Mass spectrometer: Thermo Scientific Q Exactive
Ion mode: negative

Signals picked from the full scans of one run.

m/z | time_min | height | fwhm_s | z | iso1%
380.905 | 4.05 | 1.3e4 | 29 | - | -
198.954 | 4.07 | 8.4e4 | 35 | - | -
173.957 | 4.07 | 8.2e4 | 15 | - | -
221.030 | 4.07 | 6.2e4 | 18 | - | -
339.927 | 4.07 | 5.9e4 | 18 | - | -
357.938 | 4.07 | 4.9e4 | 15 | - | -
222.990 | 4.07 | 4.5e4 | 57 | - | -
155.947 | 4.07 | 4.0e4 | 17 | - | -
137.027 | 4.07 | 3.7e4 | 26 | - | -
183.037 | 4.07 | 3.2e4 | 18 | - | -
178.983 | 4.07 | 2.7e4 | 18 | - | -
303.997 | 4.07 | 2.6e4 | 27 | - | -
332.916 | 4.07 | 2.4e4 | 14 | - | -
136.048 | 4.07 | 2.2e4 | 15 | - | -
133.049 | 4.07 | 2.1e4 | 44 | - | -
197.958 | 4.07 | 2.0e4 | 12 | - | -
257.925 | 4.07 | 2.0e4 | 15 | - | -
162.940 | 4.07 | 1.8e4 | 10 | - | -
178.963 | 4.07 | 1.5e4 | 23 | - | -
329.922 | 4.07 | 1.5e4 | 11 | - | -
279.960 | 4.07 | 1.3e4 | 7 | - | -
205.159 | 4.10 | 7.4e4 | 54 | - | -
124.984 | 4.10 | 6.9e4 | 35 | - | -
174.954 | 4.10 | 5.2e4 | 20 | - | -
96.985 | 4.10 | 4.8e4 | 20 | - | -
77.969 | 4.10 | 4.5e4 | 17 | - | -
138.987 | 4.10 | 3.5e4 | 13 | - | -
78.967 | 4.10 | 3.4e4 | 15 | - | -
277.144 | 4.10 | 3.3e4 | 17 | - | -
101.981 | 4.10 | 3.2e4 | 67 | - | -
197.994 | 4.10 | 3.1e4 | 17 | - | -
224.028 | 4.10 | 2.9e4 | 17 | - | -
107.017 | 4.10 | 2.9e4 | 22 | - | -
156.944 | 4.10 | 2.8e4 | 17 | - | -
375.275 | 4.10 | 2.0e4 | 42 | - | -
256.961 | 4.10 | 1.6e4 | 12 | - | -
110.976 | 4.10 | 1.6e4 | 15 | - | -
130.060 | 4.10 | 1.5e4 | 13 | - | -
268.094 | 4.10 | 1.4e4 | 9 | - | -
234.158 | 4.10 | 1.3e4 | 42 | - | -
